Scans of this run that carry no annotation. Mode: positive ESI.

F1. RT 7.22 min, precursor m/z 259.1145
90.0513 4, 126.0514 4, 156.1698 4, 157.0639 4, 198.1401 3, 225.8961 3, 243.2101 5, 257.1006 6, 257.2672 4, 259.1157 100.

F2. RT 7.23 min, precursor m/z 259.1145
90.0623 4, 148.9335 4, 157.0950 2, 214.0988 4, 230.2451 2, 231.2490 3, 257.0998 5, 257.1942 4, 259.1130 100.

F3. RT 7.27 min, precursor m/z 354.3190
75.0247 27, 79.0197 32, 93.0354 24, 95.0150 54, 101.0411 27, 117.0763 31, 131.0899 74, 236.2423 27, 245.2336 27, 251.2680 26, 313.2906 47, 324.3257 28, 331.3008 100, 332.3108 42.

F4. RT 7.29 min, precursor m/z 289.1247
99.0426 9, 121.9668 16, 167.1719 5, 169.0872 9, 177.0649 7, 216.0863 7, 227.1960 34, 287.1093 26, 289.1238 100.

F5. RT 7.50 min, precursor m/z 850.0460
228.9091 4, 241.9426 3, 245.9355 11, 246.9225 5, 247.9301 4, 543.9591 4, 563.9675 7, 635.9728 3, 655.9801 4, 675.9811 8, 808.0007 100, 809.0027 24, 810.0050 3, 850.0415 14.

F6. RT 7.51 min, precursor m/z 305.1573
119.0852 8, 172.1243 12, 199.1533 9, 204.1516 8, 214.1958 9, 303.1355 66, 303.3134 6, 305.1532 100.

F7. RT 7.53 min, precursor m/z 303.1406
199.1679 10, 301.1294 33, 301.2315 17, 303.1414 100.

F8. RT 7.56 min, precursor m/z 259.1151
133.0933 4, 150.0481 4, 175.0807 3, 195.1624 2, 222.1868 3, 241.1661 3, 249.8776 3, 257.2697 3, 259.1154 100.

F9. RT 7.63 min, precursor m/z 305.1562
129.0518 8, 133.1034 11, 135.1168 10, 172.1247 7, 174.0499 6, 199.1675 13, 229.1503 13, 263.1531 12, 303.1449 100, 305.1568 39.

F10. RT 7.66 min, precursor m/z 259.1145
116.0539 3, 131.9569 5, 153.0638 1, 188.0737 4, 200.2056 3, 257.2570 4, 259.1141 100.

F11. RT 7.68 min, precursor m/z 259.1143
203.8687 4, 230.2454 2, 240.1542 5, 257.0495 4, 259.1143 100.

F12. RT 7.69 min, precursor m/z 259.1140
166.0684 4, 173.1301 5, 226.8346 6, 231.2525 5, 259.1161 100.

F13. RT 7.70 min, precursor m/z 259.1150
149.0898 2, 215.1645 2, 240.1472 2, 259.1140 100.

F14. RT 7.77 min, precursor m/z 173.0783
87.0420 9, 155.0455 9, 157.0915 13, 173.0777 100.

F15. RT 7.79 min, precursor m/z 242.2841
85.1008 10, 242.2875 100.

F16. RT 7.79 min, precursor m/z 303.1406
186.9968 14, 191.1778 8, 225.1845 9, 270.9643 8, 284.1835 14, 301.1276 29, 301.2049 14, 303.1389 100.

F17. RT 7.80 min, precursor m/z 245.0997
93.0693 9, 111.0802 10, 113.0557 8, 156.1755 8, 183.1747 5, 226.1828 8, 234.7333 10, 243.2887 14, 245.0974 100.

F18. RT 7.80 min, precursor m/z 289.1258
109.0973 9, 183.1759 9, 227.1954 14, 234.2287 11, 269.2317 8, 287.1133 18, 287.2255 6, 289.1257 100.

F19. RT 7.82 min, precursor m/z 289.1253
135.1153 7, 153.1380 7, 171.0142 7, 176.0158 4, 226.2189 12, 227.1962 14, 278.2244 7, 287.1094 26, 287.1515 20, 289.1250 100.

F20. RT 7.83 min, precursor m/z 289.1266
111.1143 8, 121.9676 5, 131.0659 6, 151.1001 7, 177.1660 7, 179.0637 7, 183.1768 8, 187.1095 9, 207.0056 6, 227.2013 12, 262.1385 6, 287.1091 27, 287.1479 13, 289.1232 100.

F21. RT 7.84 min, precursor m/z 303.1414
247.2413 19, 249.1121 16, 257.0969 9, 283.0448 9, 301.1267 39, 301.1658 17, 301.2574 12, 303.1404 100.

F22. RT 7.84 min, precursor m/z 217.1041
216.0930 15, 216.7793 2, 216.9666 1, 216.9925 2, 217.0762 5, 217.1057 100, 217.2238 1.

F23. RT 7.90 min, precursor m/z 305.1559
150.9461 12, 199.0709 10, 233.9828 14, 293.1850 12, 303.0959 9, 303.1372 42, 305.1561 100.

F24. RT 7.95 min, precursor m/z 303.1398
122.1025 14, 175.0034 7, 241.8635 13, 275.0555 5, 301.1286 11, 301.2513 11, 303.1418 100.

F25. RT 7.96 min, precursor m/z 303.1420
107.0663 5, 109.1008 6, 123.0786 6, 155.1065 7, 179.1456 9, 196.0887 8, 283.1328 8, 301.1227 59, 303.1425 100.

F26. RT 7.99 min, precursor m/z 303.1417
103.0760 6, 162.9712 7, 163.1194 6, 163.1500 6, 183.0635 6, 301.1270 33, 301.1597 4, 301.2745 6, 301.3373 3, 303.1407 100.

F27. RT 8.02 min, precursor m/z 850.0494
87.0426 2, 117.0917 3, 175.1317 2, 182.9690 2, 233.1738 2, 243.9410 3, 245.9376 6, 246.9237 2, 247.9366 4, 675.9863 10, 807.9997 100, 809.0040 13, 810.0086 3, 850.0453 10.

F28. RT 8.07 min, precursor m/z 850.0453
117.0904 3, 175.1317 5, 228.9090 3, 243.9415 4, 245.9359 8, 246.9198 4, 247.9331 5, 283.2685 4, 319.9333 7, 563.9713 5, 675.9858 10, 808.0011 100, 809.0082 11, 850.0503 8.

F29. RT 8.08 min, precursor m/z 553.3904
81.0721 4, 95.0838 3, 121.1006 5, 189.1774 3, 283.2681 3, 298.3452 3, 311.2911 3, 313.1808 25, 314.1853 7, 315.1879 3, 389.3982 2, 550.6321 12, 551.6503 4, 553.3882 100.

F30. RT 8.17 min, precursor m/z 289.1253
113.0607 7, 128.0612 5, 138.0971 3, 174.9550 8, 227.1969 19, 228.2100 9, 287.1210 8, 287.2797 12, 289.1263 100.

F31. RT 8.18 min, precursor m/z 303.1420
113.0573 18, 127.9722 5, 213.1700 12, 240.8813 11, 286.1421 14, 299.3107 13, 301.0840 15, 301.1209 22, 303.1408 100.

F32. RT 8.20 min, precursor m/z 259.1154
105.0674 3, 123.0893 4, 124.1376 4, 129.0490 3, 147.1163 4, 159.0807 3, 163.1254 3, 226.8833 3, 230.2516 5, 233.1633 3, 257.0881 2, 259.1153 100.

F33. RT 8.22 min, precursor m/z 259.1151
158.9074 2, 190.9567 4, 241.1530 7, 257.1933 5, 257.2999 4, 259.1135 100.

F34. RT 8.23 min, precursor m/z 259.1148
224.1605 6, 230.1595 4, 236.8702 4, 240.2314 4, 259.1140 100.

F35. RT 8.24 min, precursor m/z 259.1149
119.0849 6, 131.1080 6, 181.1015 3, 199.1270 2, 216.0643 5, 259.1142 100.

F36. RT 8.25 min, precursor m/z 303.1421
80.0608 7, 105.0721 8, 122.0689 8, 170.0957 5, 199.1773 12, 301.0868 16, 301.1263 25, 301.1888 15, 303.1429 100.

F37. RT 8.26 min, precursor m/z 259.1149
85.9450 3, 102.0922 3, 128.9539 2, 201.1371 3, 227.9411 3, 230.2437 3, 239.9404 4, 240.2378 3, 257.2253 4, 259.1147 100.

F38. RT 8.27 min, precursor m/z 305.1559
83.0827 8, 85.1005 7, 175.1443 12, 187.1548 13, 187.9193 10, 227.1246 8, 229.1483 20, 237.2286 10, 287.2702 5, 302.8557 12, 303.0961 17, 303.1391 84, 303.2703 7, 305.1566 100.

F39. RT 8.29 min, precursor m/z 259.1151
118.0452 5, 146.9716 4, 184.0632 7, 184.1024 6, 219.2129 6, 240.2637 4, 257.2628 6, 259.1150 100.

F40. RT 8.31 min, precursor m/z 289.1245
121.0245 8, 127.0385 5, 143.1090 10, 227.2042 17, 287.1079 24, 287.1477 11, 289.1217 100.

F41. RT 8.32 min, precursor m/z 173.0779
87.0439 17, 173.0765 100.

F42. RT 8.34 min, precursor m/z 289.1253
107.0698 11, 113.0567 10, 119.0890 8, 131.0645 9, 133.0979 5, 148.0311 13, 199.1309 9, 225.1078 6, 227.1985 7, 227.2213 8, 228.2007 5, 283.9724 4, 287.1129 13, 289.1247 100.

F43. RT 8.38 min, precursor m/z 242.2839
207.1073 13, 242.2832 100.

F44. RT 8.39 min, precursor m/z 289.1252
81.0731 9, 134.0956 9, 135.0788 8, 163.1409 15, 227.2030 17, 273.1820 5, 287.1084 42, 287.1416 6, 289.1251 100.

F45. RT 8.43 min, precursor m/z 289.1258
85.1048 6, 133.0262 8, 147.1175 9, 161.0986 11, 199.1562 11, 249.1422 3, 250.1721 9, 287.1473 9, 287.2915 6, 289.1242 100.

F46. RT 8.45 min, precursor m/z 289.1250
83.0470 16, 110.0679 7, 135.0782 8, 227.2023 23, 228.2094 16, 229.7869 5, 243.0840 5, 287.1086 46, 289.1259 100.

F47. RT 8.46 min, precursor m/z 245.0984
160.1107 13, 163.1483 12, 182.1599 10, 226.2120 9, 243.2537 11, 243.2851 13, 245.1007 100.

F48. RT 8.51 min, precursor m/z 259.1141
135.0891 4, 218.1441 4, 240.1560 3, 240.2325 5, 257.0959 5, 257.2275 5, 259.1144 100.

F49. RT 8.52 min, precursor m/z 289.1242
131.0684 3, 168.0614 7, 183.1316 8, 188.1405 7, 190.1307 7, 227.1982 22, 262.0514 5, 271.2394 4, 287.1016 12, 289.1234 100.

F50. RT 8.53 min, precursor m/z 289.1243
150.0972 12, 224.0244 11, 227.2065 16, 228.1969 11, 230.0954 10, 230.1298 8, 287.1069 30, 289.1265 100.

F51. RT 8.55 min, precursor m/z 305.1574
83.0858 4, 121.0264 8, 258.1029 6, 303.1359 35, 303.3087 7, 305.1557 100.

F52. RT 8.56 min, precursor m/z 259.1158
83.0133 2, 129.0613 1, 136.1154 2, 150.1163 1, 163.0732 2, 257.2686 2, 259.1158 100.

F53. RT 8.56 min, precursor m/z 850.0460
243.9370 4, 245.9390 12, 246.9216 6, 247.9298 4, 299.9276 4, 319.9393 6, 543.9611 4, 563.9659 4, 675.9769 12, 676.9780 4, 807.9978 100, 809.0087 16, 810.0079 4, 850.0470 9.

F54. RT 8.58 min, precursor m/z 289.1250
131.0797 6, 175.0156 6, 190.0758 12, 231.1376 10, 287.1059 15, 287.1375 17, 289.1240 100.

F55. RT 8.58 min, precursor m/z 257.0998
114.0854 86, 195.0624 100, 199.0555 74, 230.2427 100, 238.1960 100, 239.1507 80.

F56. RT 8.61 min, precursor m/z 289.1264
107.0723 6, 227.2021 5, 287.1081 36, 287.1374 4, 289.1239 100.

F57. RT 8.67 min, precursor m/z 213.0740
133.0870 26, 213.0705 100.

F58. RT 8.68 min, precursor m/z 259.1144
122.1049 3, 177.1659 3, 218.1123 2, 257.2767 5, 259.1140 100.

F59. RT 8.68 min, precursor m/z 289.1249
87.0392 9, 119.0827 7, 160.9623 5, 227.1991 15, 287.1082 21, 287.1431 6, 289.1231 100.

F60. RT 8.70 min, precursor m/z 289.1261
87.0423 9, 89.0598 9, 97.0644 19, 151.1011 12, 172.0741 12, 201.1823 11, 227.2040 8, 266.8862 7, 287.1124 37, 287.1442 23, 289.1229 100.

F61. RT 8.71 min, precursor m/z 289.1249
89.0558 4, 93.0682 5, 113.0590 3, 131.0675 2, 151.0990 3, 209.1351 2, 227.1963 7, 284.7723 3, 287.1093 22, 287.1466 2, 289.1269 100.

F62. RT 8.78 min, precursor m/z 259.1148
230.2524 3, 231.2561 4, 257.1948 3, 259.1140 100.

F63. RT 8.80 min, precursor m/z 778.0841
95.0877 7, 117.0912 7, 182.9685 10, 241.9440 9, 243.9386 11, 311.2922 9, 312.2977 14, 313.3027 11, 449.9660 11, 541.9670 9, 561.9705 6, 693.9937 100, 695.0095 28, 736.0421 25.

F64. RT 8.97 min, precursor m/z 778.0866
85.1006 6, 108.0862 8, 175.9931 6, 228.9080 6, 245.9354 7, 301.1656 6, 313.2967 7, 449.9566 8, 561.9697 8, 562.9727 9, 693.9931 100, 694.9988 11, 736.0240 12, 736.0587 11.

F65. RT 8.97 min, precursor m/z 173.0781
88.0724 8, 119.0820 5, 120.9598 7, 127.0811 11, 173.0751 100.

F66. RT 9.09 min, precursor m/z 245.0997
83.0870 10, 95.0875 11, 170.0315 10, 184.1710 8, 203.1048 10, 226.1837 11, 243.2895 4, 245.0979 100.

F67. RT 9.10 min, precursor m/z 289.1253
121.9691 15, 122.9687 5, 149.0588 4, 152.1446 8, 205.1266 6, 236.1366 7, 286.8811 5, 287.1110 37, 287.1478 10, 287.2483 6, 289.1252 100.

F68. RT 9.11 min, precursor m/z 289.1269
98.0656 9, 175.1118 8, 201.1601 5, 258.2236 6, 287.1184 28, 289.1250 100.

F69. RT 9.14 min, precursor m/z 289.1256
109.1026 5, 117.0689 5, 175.2157 4, 200.1200 4, 202.9086 4, 219.9975 4, 227.2094 4, 258.0725 4, 287.1080 17, 287.1541 6, 289.1266 100.

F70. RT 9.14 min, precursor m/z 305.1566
110.0147 9, 199.1660 7, 229.1786 7, 241.1838 6, 303.0837 7, 303.1383 67, 303.1809 7, 305.1597 100.

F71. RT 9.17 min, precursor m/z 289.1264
151.1134 7, 245.1684 9, 270.2063 9, 287.1107 43, 287.1453 24, 289.1252 100.

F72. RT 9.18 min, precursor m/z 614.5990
125.1017 2, 203.1273 2, 227.1977 2, 282.2764 4, 307.3104 58, 308.2970 35, 309.2996 9, 309.3249 14, 310.3250 3, 335.3429 10, 336.3487 4, 350.3590 3, 612.5553 3, 614.5987 100.

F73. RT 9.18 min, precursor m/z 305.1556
199.1720 10, 200.1709 5, 227.0915 3, 245.1564 4, 303.1035 9, 303.1410 100, 303.2917 5, 305.1553 80.

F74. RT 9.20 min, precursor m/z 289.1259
144.9833 10, 172.0754 7, 213.9945 14, 227.2010 24, 266.8773 5, 270.0437 8, 287.0919 9, 287.1226 11, 289.1283 100.

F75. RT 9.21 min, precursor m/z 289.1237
121.9678 8, 185.1536 9, 187.1073 11, 287.1075 18, 287.2032 9, 289.1225 100.

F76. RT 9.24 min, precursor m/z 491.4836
85.1010 4, 111.0432 2, 127.0725 5, 225.1819 33, 226.1911 6, 227.1849 2, 254.2234 2, 417.3539 3, 449.4321 2, 453.3386 2, 488.4808 5, 489.3727 4, 489.5215 3, 491.4818 100.

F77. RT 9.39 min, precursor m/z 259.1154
121.1032 9, 143.0845 11, 160.8217 12, 257.0977 9, 257.1461 6, 259.1138 100.

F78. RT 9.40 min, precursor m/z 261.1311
147.1114 6, 244.1517 6, 259.1163 19, 261.1301 100.

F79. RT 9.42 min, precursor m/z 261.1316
259.1113 13, 261.1321 100.

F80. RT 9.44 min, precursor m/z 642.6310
111.0901 1, 125.1089 3, 224.2091 1, 307.3159 1, 308.2941 12, 309.2982 3, 310.2983 1, 335.3416 44, 336.3450 8, 337.3499 2, 378.3860 1, 639.4331 1, 640.6243 1, 642.6309 100.

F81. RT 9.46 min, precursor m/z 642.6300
100.9051 1, 125.1075 2, 139.1273 2, 170.0959 1, 308.2948 26, 309.2986 4, 310.3007 1, 335.3416 73, 336.3457 22, 337.3521 3, 453.7159 1, 466.4945 1, 621.5104 1, 642.6281 100.

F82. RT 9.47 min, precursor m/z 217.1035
199.1919 12, 215.0863 5, 217.1012 100.

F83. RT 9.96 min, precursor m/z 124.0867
83.0602 5, 124.0879 100.

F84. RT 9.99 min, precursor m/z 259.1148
121.9589 5, 145.9697 7, 176.0138 4, 257.2673 3, 259.1142 100.

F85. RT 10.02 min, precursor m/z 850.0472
175.1295 3, 175.9836 3, 185.9492 3, 244.9283 3, 245.9377 11, 246.9179 8, 248.9149 5, 523.9564 3, 543.9614 6, 675.9813 10, 693.9875 4, 807.9997 100, 809.0029 22, 850.0518 9.

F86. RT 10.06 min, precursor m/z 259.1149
187.1078 4, 202.1284 3, 217.1550 6, 219.0956 5, 259.1146 100.

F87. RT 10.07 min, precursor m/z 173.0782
103.9545 5, 130.0592 9, 154.9628 12, 173.0781 100.

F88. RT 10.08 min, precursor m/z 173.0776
85.0193 11, 128.1421 5, 130.0569 9, 140.9503 10, 148.9769 7, 149.9589 14, 167.9707 6, 171.0930 8, 173.0786 100.

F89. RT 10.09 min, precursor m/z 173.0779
100.1108 6, 113.9408 10, 130.0644 5, 131.9511 6, 141.9582 6, 153.1187 4, 153.9600 7, 155.9711 7, 167.9617 2, 173.0781 100.

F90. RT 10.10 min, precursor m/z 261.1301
179.1223 5, 186.8729 6, 231.8972 3, 259.1129 13, 261.1303 100.

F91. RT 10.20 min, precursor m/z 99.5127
78.9968 22, 87.0078 21, 88.0034 48, 89.0058 51, 97.0109 100, 98.0087 54.

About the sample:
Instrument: maXis
Sample: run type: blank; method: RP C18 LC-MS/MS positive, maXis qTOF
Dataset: AMG 500 antibiotics 09222016
Tags: Fecal, American Gut, antibiotic
Accession: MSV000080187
